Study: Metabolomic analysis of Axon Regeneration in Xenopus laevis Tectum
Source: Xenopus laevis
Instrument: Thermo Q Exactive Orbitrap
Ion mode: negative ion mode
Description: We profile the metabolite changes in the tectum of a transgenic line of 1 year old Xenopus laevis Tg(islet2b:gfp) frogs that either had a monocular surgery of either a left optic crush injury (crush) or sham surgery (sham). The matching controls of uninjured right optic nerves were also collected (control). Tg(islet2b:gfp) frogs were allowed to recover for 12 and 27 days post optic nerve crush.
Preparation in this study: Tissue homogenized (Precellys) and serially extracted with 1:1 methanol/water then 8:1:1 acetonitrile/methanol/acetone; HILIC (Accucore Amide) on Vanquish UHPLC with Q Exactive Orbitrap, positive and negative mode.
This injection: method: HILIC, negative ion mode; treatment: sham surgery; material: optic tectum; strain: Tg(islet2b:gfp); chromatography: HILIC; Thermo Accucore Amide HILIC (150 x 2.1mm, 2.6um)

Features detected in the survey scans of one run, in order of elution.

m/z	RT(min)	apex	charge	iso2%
438.2437	12.31	4.2e3	-	-
173.0907	12.33	1.2e5	-	-
186.1031	12.33	2.7e4	-	-
255.8223	12.33	1.4e4	-	-
257.8194	12.33	1.3e4	-	-
225.7956	12.33	9.2e3	-	-
138.8592	12.33	6.3e3	-	-
167.8360	12.33	5.9e3	-	-
187.8605	12.33	5.4e3	-	-
127.0003	12.33	4.5e3	-	-
80.9736	12.35	1.1e5	-	-
386.0750	12.37	4.8e3	-	-
80.9736	12.42	1.0e5	-	-
68.9945	12.42	3.0e4	-	-
84.9894	12.42	2.0e4	-	-
344.9794	12.42	2.0e4	1	-
265.1482	12.42	1.2e4	1	-
136.8621	12.45	7.8e4	-	-
164.8354	12.45	6.1e4	-	-
136.8610	12.45	2.7e4	-	-
255.8223	12.45	1.8e4	-	-
187.8605	12.45	1.8e4	-	-
257.8194	12.45	1.6e4	-	-
119.0339	12.45	1.4e4	-	-
221.8003	12.45	1.3e4	-	-
128.9586	12.45	1.2e4	-	-
127.0003	12.45	9.6e3	-	-
248.9607	12.45	6.6e3	-	-
259.8165	12.45	6.2e3	-	-
148.9517	12.47	1.4e4	-	-
300.0969	12.47	5.8e3	-	-
113.9880	12.49	2.4e4	-	-
84.9499	12.54	6.3e4	-	-
119.0339	12.54	2.4e4	-	-
107.9927	12.54	2.2e4	-	-
102.9557	12.54	2.1e4	-	-
94.9894	12.54	1.9e4	-	-
92.9268	12.54	1.2e4	-	-
173.0844	12.54	8.2e3	-	-
173.0061	12.54	6.0e3	-	-
89.0232	12.54	5.6e3	-	-
182.0220	12.54	4.4e3	-	-
88.0028	12.54	3.8e3	-	-
244.9855	12.56	4.6e4	1	-
84.9894	12.56	2.0e4	-	-
224.9826	12.56	2.0e4	-	-
418.0813	12.56	1.2e4	-	-
210.9832	12.56	6.0e3	-	-
172.0924	12.56	4.3e3	-	-
436.0718	12.56	3.7e3	-	-
158.9903	12.57	1.5e5	1	1
134.8651	12.57	1.3e5	-	-
136.8621	12.57	9.4e4	-	-
352.0730	12.57	6.1e4	1	-
257.8194	12.57	4.7e4	-	-
255.8223	12.57	4.4e4	-	-
221.8523	12.57	4.3e4	-	-
136.8610	12.57	3.7e4	-	-
187.8606	12.57	3.6e4	-	-
158.8460	12.57	3.0e4	-	-
336.0782	12.57	2.3e4	-	-
189.8576	12.57	2.2e4	-	-
155.8733	12.57	1.9e4	-	-
127.0003	12.57	1.9e4	-	-
138.8592	12.57	1.8e4	-	-
166.8325	12.57	1.5e4	-	-
174.9555	12.57	1.3e4	-	-
223.8494	12.57	1.2e4	-	-
196.8109	12.57	1.2e4	-	-
189.9311	12.57	1.2e4	-	-
262.9763	12.57	1.1e4	-	-
194.9882	12.57	1.1e4	-	-
248.9607	12.57	1.0e4	-	-
170.8326	12.57	9.9e3	-	-
190.9280	12.57	9.4e3	-	-
328.1282	12.57	9.0e3	-	-
209.8335	12.57	8.6e3	-	-
208.9875	12.57	8.2e3	-	-
203.9468	12.57	8.1e3	-	-
157.8718	12.57	7.8e3	-	-
188.9713	12.57	7.4e3	-	-
168.8356	12.57	7.1e3	-	-
204.9438	12.57	6.8e3	-	-
248.9734	12.57	6.8e3	-	-
206.9442	12.57	5.6e3	-	-
314.1126	12.57	5.5e3	-	-
177.8442	12.57	5.5e3	-	-
169.8733	12.57	5.4e3	-	-
179.9022	12.57	5.2e3	-	-
172.0836	12.57	4.7e3	-	-
179.8413	12.57	4.6e3	-	-
172.8296	12.57	4.4e3	-	-
305.9635	12.57	3.7e3	-	-
162.9816	12.59	1.2e5	1	-
68.9945	12.59	3.7e4	-	-
212.9789	12.59	2.9e4	1	-
144.9909	12.59	1.9e4	-	-
112.9827	12.59	1.4e4	-	-
228.9940	12.59	1.3e4	-	-
226.9783	12.59	1.2e4	-	-
112.9867	12.59	9.4e3	-	-
182.9881	12.59	8.8e3	-	-
168.9887	12.59	5.6e3	-	-
296.9817	12.59	4.7e3	-	-
112.9874	12.59	4.1e3	-	-
180.9887	12.59	4.0e3	-	-
218.0933	12.61	1.0e5	-	-
174.0940	12.61	4.7e3	-	-
84.9499	12.63	3.0e4	-	-
257.8194	12.66	4.5e4	-	-
187.8605	12.66	4.3e4	-	-
219.8551	12.66	4.3e4	1	-
193.8151	12.66	3.9e4	-	-
158.8459	12.66	3.9e4	-	-
205.8393	12.66	3.3e4	-	-
207.8364	12.66	3.1e4	-	-
180.9725	12.66	2.5e4	-	-
189.8576	12.66	2.3e4	-	-
127.0003	12.66	2.2e4	-	-
161.8416	12.66	2.0e4	-	-
166.8325	12.66	1.9e4	-	-
186.1031	12.66	1.7e4	-	-
248.9607	12.66	1.4e4	-	-
196.8110	12.66	1.3e4	-	-
257.0530	12.66	1.1e4	-	-
204.9438	12.66	1.0e4	-	-
184.8860	12.66	9.4e3	-	-
190.9280	12.66	9.4e3	-	-
177.8442	12.66	6.5e3	-	-
186.8831	12.66	6.1e3	-	-
105.9593	12.66	4.5e3	-	-
330.9642	12.66	4.5e3	-	-
381.1605	12.68	1.3e4	-	-
298.0967	12.68	4.0e3	-	-
158.8460	12.71	3.0e4	-	-
441.6818	12.71	6.7e3	-	-
136.8610	12.82	8.4e3	-	-
128.9585	12.82	5.8e3	-	-
200.1189	12.82	4.4e3	-	-
164.8354	12.84	1.4e5	-	-
132.8669	12.84	9.9e4	-	-
208.0644	12.84	7.0e4	1	29
134.8640	12.84	6.3e4	-	-
201.8017	12.84	5.8e4	-	-
256.0497	12.84	5.4e4	-	-
255.8223	12.84	4.6e4	-	-
257.8194	12.84	4.4e4	-	-
134.8651	12.84	4.2e4	-	-
235.0836	12.84	2.9e4	-	-
193.8152	12.84	2.9e4	-	-
219.8551	12.84	2.8e4	-	-
136.8622	12.84	2.6e4	-	-
221.8522	12.84	2.6e4	-	-
207.8364	12.84	2.5e4	-	-
205.8393	12.84	2.4e4	-	-
218.0933	12.84	2.1e4	-	-
180.9725	12.84	1.9e4	-	-
189.8576	12.84	1.8e4	-	-
161.8416	12.84	1.6e4	-	-
258.0468	12.84	1.6e4	-	-
127.0003	12.84	1.3e4	-	-
166.8325	12.84	1.3e4	-	-
248.9606	12.84	1.2e4	-	-
163.8387	12.84	1.1e4	-	-
223.8493	12.84	9.1e3	-	-
170.8702	12.84	8.9e3	-	-
159.8444	12.84	8.5e3	-	-
190.9280	12.84	7.3e3	-	-
209.8335	12.84	7.2e3	-	-
155.8734	12.84	6.8e3	-	-
174.9555	12.84	5.4e3	-	-
180.8991	12.84	5.3e3	-	-
203.7987	12.84	5.0e3	-	-
186.1032	12.84	5.0e3	-	-
162.8417	12.84	4.7e3	-	-
177.8442	12.84	4.2e3	-	-
91.0024	12.87	9.8e4	-	-
82.9706	12.87	7.9e3	-	-
128.9585	12.91	9.9e3	-	-
105.0182	12.92	7.2e4	-	-
80.9736	12.92	6.6e4	-	-
84.9500	12.92	3.0e4	-	-
82.9707	12.92	2.5e4	-	-
219.8551	12.92	2.2e4	-	-
221.8522	12.92	2.1e4	-	-
255.8223	12.92	2.1e4	-	-
257.8194	12.92	1.9e4	-	-
92.0058	12.92	1.7e4	-	-
180.9724	12.92	1.0e4	-	-
119.0339	12.92	9.9e3	-	-
158.8459	12.92	9.8e3	-	-
94.9894	12.92	7.8e3	-	-
107.9927	12.92	7.7e3	-	-
102.9557	12.92	7.2e3	-	-
92.9268	12.92	6.8e3	-	-
259.8165	12.92	6.7e3	-	-
93.0067	12.92	6.4e3	-	-
127.0003	12.92	5.7e3	-	-
94.9239	12.92	4.2e3	-	-
82.9529	12.94	9.4e4	-	-
